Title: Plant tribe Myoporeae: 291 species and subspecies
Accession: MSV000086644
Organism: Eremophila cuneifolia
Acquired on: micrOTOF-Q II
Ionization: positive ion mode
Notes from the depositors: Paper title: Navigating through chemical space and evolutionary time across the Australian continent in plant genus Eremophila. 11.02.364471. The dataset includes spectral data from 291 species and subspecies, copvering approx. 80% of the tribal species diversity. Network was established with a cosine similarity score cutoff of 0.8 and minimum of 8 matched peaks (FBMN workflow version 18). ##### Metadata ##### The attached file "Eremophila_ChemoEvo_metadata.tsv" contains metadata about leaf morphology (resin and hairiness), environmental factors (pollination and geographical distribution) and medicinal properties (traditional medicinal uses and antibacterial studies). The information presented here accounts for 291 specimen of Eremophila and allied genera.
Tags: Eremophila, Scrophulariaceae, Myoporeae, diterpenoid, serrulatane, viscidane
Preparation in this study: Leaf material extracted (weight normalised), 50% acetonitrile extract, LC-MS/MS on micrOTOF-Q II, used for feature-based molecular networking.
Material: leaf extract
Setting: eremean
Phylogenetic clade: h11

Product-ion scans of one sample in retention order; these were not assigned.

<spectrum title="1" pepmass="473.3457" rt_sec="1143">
<mass_to_charge>91.063 93.070 107.085 123.080 133.102 134.103 135.118 135.176 136.122 150.074 163.067 215.149 274.269 303.221 437.349</mass_to_charge>
<abundance>4 5 10 4 5 6 100 4 14 4 4 5 4 4 4</abundance>
</spectrum>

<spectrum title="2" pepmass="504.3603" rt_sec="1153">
<mass_to_charge>71.049 81.078 83.049 95.048 95.085 103.059 105.073 107.086 109.106 110.104 127.112 131.086 133.100 134.106 135.119 143.086 146.104 151.112 152.114 159.121 167.159 187.146 199.153 255.205 271.203 273.219 274.225 285.216 291.249 299.185 301.215 317.221 319.233 320.227 423.320 424.377</mass_to_charge>
<abundance>6 5 6 9 8 8 8 16 5 6 10 13 49 7 20 7 5 100 11 10 6 8 11 30 7 48 11 9 7 6 31 7 6 6 6 8</abundance>
</spectrum>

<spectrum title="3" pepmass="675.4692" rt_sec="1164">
<mass_to_charge>83.087 125.132 131.088 145.100 149.056 150.069 163.074 187.147 191.106 199.146 205.122 219.132 233.153 247.165 248.167 255.207 256.214 257.222 258.224 273.223 274.224 275.240 276.246 285.223 286.216 301.216 302.222 303.227 304.240 304.330 319.225 319.312 320.245 321.227 619.415 621.467</mass_to_charge>
<abundance>6 6 5 5 17 6 5 7 12 7 5 12 6 9 5 18 10 25 6 56 15 18 7 18 8 100 16 69 14 7 38 7 7 15 7 5</abundance>
</spectrum>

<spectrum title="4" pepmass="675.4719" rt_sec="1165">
<mass_to_charge>109.099 124.110 127.111 131.082 145.102 149.059 163.072 193.118 199.142 205.125 219.138 245.145 247.165 255.211 256.210 256.252 257.226 258.233 273.218 274.228 275.236 276.261 283.211 285.224 286.225 287.220 301.219 302.222 303.230 304.234 319.223 320.233 321.222 321.251 322.237 339.216</mass_to_charge>
<abundance>7 8 11 5 11 19 9 6 9 6 12 10 6 37 7 7 32 8 84 20 16 6 6 46 6 5 100 24 74 6 33 12 14 14 6 6</abundance>
</spectrum>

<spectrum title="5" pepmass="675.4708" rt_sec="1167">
<mass_to_charge>95.086 105.067 111.114 131.086 133.103 145.102 149.061 157.102 163.108 187.149 189.089 191.113 199.144 201.158 205.120 207.168 219.139 233.165 245.153 247.173 248.169 255.211 256.212 257.227 273.217 274.229 275.237 285.221 286.221 301.213 302.219 303.233 304.232 319.228 320.231 321.244</mass_to_charge>
<abundance>7 6 5 7 6 23 12 6 7 6 7 10 12 6 11 7 11 6 8 14 9 34 8 39 81 16 30 28 10 100 32 71 15 45 7 15</abundance>
</spectrum>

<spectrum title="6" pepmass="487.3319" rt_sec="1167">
<mass_to_charge>59.054 105.071 111.119 131.085 133.100 134.103 145.098 151.107 171.123 187.143 255.213 256.212 273.221 285.223 301.214</mass_to_charge>
<abundance>6 13 4 9 100 13 11 8 3 5 10 4 7 3 4</abundance>
</spectrum>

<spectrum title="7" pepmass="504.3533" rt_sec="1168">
<mass_to_charge>81.066 83.046 91.056 93.069 95.091 106.104 107.086 109.063 109.101 123.120 127.109 131.086 133.102 134.107 135.118 135.144 143.085 145.101 151.112 152.117 157.100 159.111 185.131 187.150 199.149 247.192 255.215 256.214 271.221 273.222 274.218 301.221 302.207 319.220 319.270</mass_to_charge>
<abundance>5 6 6 9 7 5 16 6 36 8 6 5 85 11 6 7 10 13 100 7 9 7 6 7 11 4 19 5 5 40 8 15 5 11 4</abundance>
</spectrum>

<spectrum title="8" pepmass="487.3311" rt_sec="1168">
<mass_to_charge>59.048 93.071 95.086 105.069 106.072 107.085 111.119 123.118 127.111 131.086 133.101 134.105 143.084 145.104 151.116 171.113 199.146 255.217 256.209 273.219 274.216 301.217</mass_to_charge>
<abundance>4 3 2 10 3 2 2 3 4 9 100 11 3 9 6 3 3 5 4 6 3 3</abundance>
</spectrum>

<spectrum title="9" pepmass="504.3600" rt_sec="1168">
<mass_to_charge>71.086 81.070 91.054 93.068 95.000 105.071 106.073 107.084 109.064 109.101 110.100 123.086 123.115 127.112 131.084 133.101 134.103 143.083 145.101 146.104 151.112 152.117 159.119 165.113 171.122 185.134 187.152 199.144 255.209 256.212 273.221 274.219 300.966 301.215 302.209 319.220</mass_to_charge>
<abundance>2 5 3 9 2 7 3 15 4 37 4 3 8 5 6 69 7 2 11 4 100 10 3 2 6 3 3 6 18 6 33 8 3 17 3 9</abundance>
</spectrum>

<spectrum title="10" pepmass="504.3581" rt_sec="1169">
<mass_to_charge>93.069 97.100 105.070 107.085 109.102 110.103 113.098 123.119 127.110 131.086 133.101 134.103 135.120 143.082 145.100 146.104 151.112 151.173 152.115 157.098 171.115 185.130 187.149 199.148 213.159 255.211 256.218 273.221 274.220 301.218 302.227 319.227</mass_to_charge>
<abundance>6 3 6 21 43 5 3 10 2 7 80 5 4 5 10 3 100 2 19 4 4 3 6 9 3 22 5 35 8 18 5 10</abundance>
</spectrum>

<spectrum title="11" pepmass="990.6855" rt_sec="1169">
<mass_to_charge>105.067 109.103 133.101 134.107 151.112 152.118 185.110 273.220 301.216 302.215 319.225 320.227 321.235 337.233 411.300 416.311 467.309 469.321 485.322 487.336 487.394 488.322 504.370 504.500 505.364 506.405 509.327 637.446 748.873</mass_to_charge>
<abundance>2 2 30 4 26 3 2 12 27 2 100 17 7 2 3 2 2 3 2 15 7 2 31 4 7 3 2 2 2</abundance>
</spectrum>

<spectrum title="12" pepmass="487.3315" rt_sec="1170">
<mass_to_charge>59.049 93.068 105.069 131.085 133.101 134.104 143.086 145.100 171.119 187.151 199.146 255.211 273.221</mass_to_charge>
<abundance>7 2 12 6 100 11 5 6 2 4 6 3 9</abundance>
</spectrum>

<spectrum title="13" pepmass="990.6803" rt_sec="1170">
<mass_to_charge>109.103 133.101 134.106 151.112 152.114 255.207 273.221 274.228 274.271 301.216 302.219 317.205 319.226 319.347 320.230 337.243 429.297 469.322 487.339 488.337 504.370 504.506 505.388</mass_to_charge>
<abundance>2 49 7 49 6 3 13 7 2 22 6 3 100 4 20 2 2 3 14 8 34 2 15</abundance>
</spectrum>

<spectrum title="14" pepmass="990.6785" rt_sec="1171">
<mass_to_charge>109.102 133.100 134.106 151.111 152.121 255.211 273.217 274.228 301.215 302.212 317.216 319.226 319.355 320.226 321.230 321.274 487.342 488.358 504.369 505.372 506.381</mass_to_charge>
<abundance>3 46 2 42 3 3 12 3 20 3 2 100 2 18 4 2 13 3 32 10 2</abundance>
</spectrum>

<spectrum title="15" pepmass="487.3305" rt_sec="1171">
<mass_to_charge>59.049 105.070 131.085 133.101 134.104 143.087 145.102 171.116 187.148 199.149 255.209 273.219 301.215</mass_to_charge>
<abundance>5 12 6 100 13 3 6 4 3 5 5 10 2</abundance>
</spectrum>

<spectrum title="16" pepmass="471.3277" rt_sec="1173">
<mass_to_charge>59.051 93.076 107.084 107.110 133.104 134.100 135.117 136.118 151.110 151.139 173.120 187.159 193.142 219.140 273.246 274.221</mass_to_charge>
<abundance>6 7 21 6 12 7 100 8 10 6 6 6 5 6 7 8</abundance>
</spectrum>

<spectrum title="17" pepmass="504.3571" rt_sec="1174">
<mass_to_charge>77.038 79.051 93.069 95.089 105.069 107.086 108.094 109.068 109.101 110.105 123.081 123.116 127.113 131.086 133.101 134.104 135.112 143.088 145.101 151.112 152.116 157.105 159.116 171.119 185.135 187.150 199.149 255.207 256.211 257.174 273.222 274.226 301.213 302.221 319.229</mass_to_charge>
<abundance>2 3 4 3 9 14 2 4 36 7 3 6 5 11 68 7 4 2 8 100 11 4 4 5 2 3 4 18 4 2 36 9 23 5 5</abundance>
</spectrum>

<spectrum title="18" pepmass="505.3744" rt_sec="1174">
<mass_to_charge>67.057 81.072 91.054 93.072 105.069 107.085 109.065 109.102 110.104 111.114 123.115 127.115 131.084 133.101 134.101 135.114 143.083 145.101 146.106 151.111 152.114 159.121 171.117 171.143 187.146 199.150 200.154 255.210 256.210 273.221 274.224 301.215 302.225 319.224</mass_to_charge>
<abundance>2 3 2 5 7 17 4 29 3 3 8 3 7 72 7 2 2 8 2 100 12 3 2 2 6 5 2 16 7 36 8 17 3 4</abundance>
</spectrum>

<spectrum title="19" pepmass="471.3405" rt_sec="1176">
<mass_to_charge>93.068 95.050 105.071 107.085 109.108 121.073 127.113 131.080 133.098 135.116 135.170 136.122 145.094 149.106 157.103 187.141 255.217 295.146 453.309</mass_to_charge>
<abundance>13 4 3 6 3 3 4 4 7 100 8 15 3 5 4 4 6 3 3</abundance>
</spectrum>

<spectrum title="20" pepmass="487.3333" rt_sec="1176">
<mass_to_charge>59.049 93.069 105.070 107.084 123.122 127.110 131.084 133.102 134.104 143.086 145.102 151.114 157.098 171.118 185.131 199.146 255.210 273.218 301.210</mass_to_charge>
<abundance>6 2 12 2 3 3 8 100 13 3 7 3 2 2 2 5 7 10 3</abundance>
</spectrum>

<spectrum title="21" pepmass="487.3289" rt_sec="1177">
<mass_to_charge>59.049 105.069 127.113 131.087 133.101 134.105 143.083 145.100 151.111 171.117 185.131 187.147 199.150 255.210 273.219 274.226 301.214</mass_to_charge>
<abundance>5 12 2 6 100 12 2 8 3 4 3 3 4 7 7 2 2</abundance>
</spectrum>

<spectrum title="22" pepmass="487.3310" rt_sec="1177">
<mass_to_charge>59.050 105.070 127.111 131.085 133.101 134.104 145.102 151.112 157.097 171.116 187.147 199.148 255.211 273.222 301.212</mass_to_charge>
<abundance>5 10 3 6 100 13 7 2 3 4 3 4 4 9 3</abundance>
</spectrum>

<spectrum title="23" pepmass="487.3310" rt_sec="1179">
<mass_to_charge>59.049 105.071 127.111 131.085 133.101 134.104 143.084 145.101 171.118 187.147 199.148 255.210 273.221</mass_to_charge>
<abundance>5 11 2 6 100 12 3 7 2 3 5 4 8</abundance>
</spectrum>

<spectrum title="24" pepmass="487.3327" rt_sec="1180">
<mass_to_charge>59.049 105.069 131.085 133.102 134.105 143.087 145.100 151.108 157.100 171.120 185.133 187.147 199.148 255.208 273.221 301.210</mass_to_charge>
<abundance>5 10 7 100 11 3 8 2 2 2 2 4 5 5 7 2</abundance>
</spectrum>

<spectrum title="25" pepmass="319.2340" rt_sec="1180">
<mass_to_charge>69.071 71.048 81.069 91.053 93.067 95.089 97.102 105.069 107.083 113.096 117.072 119.084 123.124 127.111 129.069 131.087 132.085 133.100 134.104 143.085 145.102 146.102 147.078 147.113 149.129 157.104 159.110 171.117 173.131 185.130 187.148 188.152 199.148 213.171 255.210 273.227</mass_to_charge>
<abundance>16 19 14 24 7 7 7 100 7 9 8 11 7 19 16 60 10 8 7 31 50 14 8 8 7 23 9 33 8 20 57 9 32 13 15 11</abundance>
</spectrum>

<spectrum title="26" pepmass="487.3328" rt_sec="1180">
<mass_to_charge>59.050 105.071 131.085 133.101 134.104 143.087 145.101 151.111 157.101 159.117 171.115 187.147 199.150 255.211 273.221 274.220</mass_to_charge>
<abundance>5 12 6 100 10 3 5 2 2 3 4 2 5 5 7 2</abundance>
</spectrum>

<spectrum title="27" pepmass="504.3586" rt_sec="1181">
<mass_to_charge>81.069 93.072 105.072 107.086 108.087 109.064 109.101 123.078 123.120 127.114 131.084 133.101 134.107 143.085 145.102 151.112 152.116 157.101 159.117 171.118 185.129 187.154 199.145 255.212 256.214 273.221 274.225 301.215 302.221 319.223</mass_to_charge>
<abundance>3 4 7 14 3 4 46 2 6 2 8 82 7 3 9 100 11 3 4 2 2 5 6 18 5 30 7 20 4 9</abundance>
</spectrum>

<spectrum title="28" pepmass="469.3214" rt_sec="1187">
<mass_to_charge>81.068 93.074 105.068 107.086 109.101 119.086 127.110 131.097 133.101 134.103 135.117 136.120 136.150 143.086 145.099 151.114 157.096 171.129 185.129 187.148 199.152 251.265 254.193 255.207 256.214 273.225 274.227 301.212 302.209</mass_to_charge>
<abundance>3 5 9 11 4 2 6 10 13 2 100 7 3 7 13 6 3 5 5 4 3 3 2 5 2 16 3 2 3</abundance>
</spectrum>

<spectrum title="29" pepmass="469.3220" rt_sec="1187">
<mass_to_charge>70.065 71.048 105.070 107.085 109.100 113.103 121.093 123.116 127.110 131.087 133.100 135.118 136.119 137.130 143.090 145.103 151.112 157.100 159.120 160.155 171.114 171.153 175.205 185.130 199.148 255.206 256.210 271.133 273.219 274.251 275.221 297.170 301.223 433.321 453.335</mass_to_charge>
<abundance>3 3 7 7 5 3 3 3 6 9 17 100 7 3 6 7 3 3 7 3 5 4 2 5 7 6 3 3 15 3 3 2 8 2 3</abundance>
</spectrum>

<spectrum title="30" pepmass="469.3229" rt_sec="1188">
<mass_to_charge>71.047 83.048 93.070 105.069 107.089 109.099 127.109 131.083 132.099 133.100 135.117 136.121 143.082 145.100 151.108 157.101 159.175 171.112 187.145 188.146 199.151 255.209 256.246 273.226 273.277 274.224 277.233 301.213 334.145 391.300 453.340</mass_to_charge>
<abundance>3 3 4 9 9 7 8 13 4 17 100 5 4 15 7 3 3 5 3 3 6 10 3 6 6 4 3 7 3 5 3</abundance>
</spectrum>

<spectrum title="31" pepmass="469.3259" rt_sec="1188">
<mass_to_charge>91.051 93.071 105.069 107.085 109.102 111.116 127.113 131.085 131.112 132.089 133.101 135.118 136.117 143.087 145.102 151.110 157.099 159.117 171.125 185.128 187.156 199.147 213.168 255.212 273.218 299.202 301.213 301.284 453.328 454.440</mass_to_charge>
<abundance>4 6 12 4 12 4 5 11 4 6 14 100 9 5 13 6 7 8 5 5 7 8 8 13 27 6 12 4 5 4</abundance>
</spectrum>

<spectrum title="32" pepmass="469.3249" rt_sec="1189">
<mass_to_charge>79.049 91.051 93.081 105.067 107.085 111.116 127.110 131.086 133.101 133.152 135.117 143.089 145.099 151.130 157.101 171.120 185.133 187.143 188.149 199.154 202.169 255.210 273.220 301.213 301.303 317.212 435.323</mass_to_charge>
<abundance>6 4 9 4 10 6 9 13 30 4 100 12 20 10 11 6 9 10 4 7 4 17 33 6 4 5 4</abundance>
</spectrum>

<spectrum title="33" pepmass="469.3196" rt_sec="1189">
<mass_to_charge>69.070 93.074 105.073 107.086 108.123 109.100 109.135 123.153 127.113 131.085 133.101 135.117 136.125 143.083 145.105 151.110 157.104 158.102 159.113 171.121 185.128 187.161 199.146 255.204 256.202 269.263 273.217 300.203 301.214 315.227</mass_to_charge>
<abundance>6 8 11 8 7 10 6 6 11 29 31 100 9 20 24 9 8 6 5 6 7 8 20 21 7 6 36 6 12 6</abundance>
</spectrum>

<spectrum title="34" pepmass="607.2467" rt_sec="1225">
<mass_to_charge>127.112 133.091 213.156 255.213 290.216 301.206 317.289 338.670 353.260 358.290 425.312 442.351 541.409 547.228 607.254</mass_to_charge>
<abundance>5 7 5 4 4 6 5 5 5 4 5 4 6 8 100</abundance>
</spectrum>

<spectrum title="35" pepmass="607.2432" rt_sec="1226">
<mass_to_charge>119.087 127.116 149.052 239.185 269.283 273.227 296.293 334.984 547.235 548.218 589.442 591.449 603.977</mass_to_charge>
<abundance>71 60 64 67 60 100 70 58 67 67 83 61 62</abundance>
</spectrum>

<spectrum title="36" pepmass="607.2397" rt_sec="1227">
<mass_to_charge>69.072 131.083 145.108 285.218 547.234 572.383 585.095 589.455</mass_to_charge>
<abundance>63 64 87 49 62 57 70 100</abundance>
</spectrum>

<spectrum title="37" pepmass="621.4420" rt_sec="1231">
<mass_to_charge>69.067 81.069 95.088 105.072 109.111 131.087 133.129 135.114 145.101 147.116 149.055 185.129 187.149 189.089 189.193 199.144 199.197 201.165 203.120 229.199 255.212 257.230 258.228 267.212 273.220 274.224 285.224 301.217 302.223 319.247 557.441 585.382 603.439 604.446 605.440 621.448</mass_to_charge>
<abundance>8 8 7 10 11 9 7 9 11 6 19 12 13 15 7 14 7 8 7 10 33 28 9 7 42 10 41 40 19 9 10 8 100 57 17 17</abundance>
</spectrum>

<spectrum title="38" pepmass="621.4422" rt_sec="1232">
<mass_to_charge>95.089 123.114 131.088 135.119 143.082 145.100 147.119 171.115 173.129 188.148 189.161 191.106 199.148 201.163 231.147 243.211 245.155 255.209 256.214 257.231 258.233 267.208 273.219 274.215 285.218 286.228 301.216 302.216 303.218 557.429 585.440 586.430 603.437 604.445 605.430 621.440</mass_to_charge>
<abundance>7 8 8 7 8 24 14 6 8 7 7 6 16 14 10 7 7 41 8 21 9 9 34 10 39 10 42 13 8 7 11 11 100 39 16 10</abundance>
</spectrum>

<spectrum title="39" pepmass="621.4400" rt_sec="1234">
<mass_to_charge>105.071 125.129 131.086 135.114 143.083 145.099 159.115 171.114 173.136 185.130 199.146 201.158 213.174 247.175 255.209 256.211 257.224 257.267 258.302 273.221 274.225 283.208 285.219 286.230 286.276 287.220 301.215 302.221 319.231 557.416 585.423 586.452 603.445 604.442 605.448 621.441</mass_to_charge>
<abundance>6 5 11 9 9 12 7 10 10 7 11 16 6 7 29 11 35 9 6 37 10 8 46 11 6 6 40 6 6 10 11 9 100 49 14 13</abundance>
</spectrum>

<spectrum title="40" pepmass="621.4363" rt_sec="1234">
<mass_to_charge>109.097 127.113 131.085 133.102 145.100 147.114 149.059 159.116 185.136 187.152 189.122 201.163 203.145 229.195 231.132 243.202 245.171 255.210 256.214 257.225 267.216 273.219 274.231 283.198 285.221 286.223 301.215 302.223 303.225 357.263 568.422 585.421 603.438 604.436 605.426 605.480</mass_to_charge>
<abundance>11 8 8 5 15 10 7 9 9 8 7 23 5 6 6 8 6 29 9 15 7 50 15 5 28 10 39 12 6 5 5 11 100 46 10 12</abundance>
</spectrum>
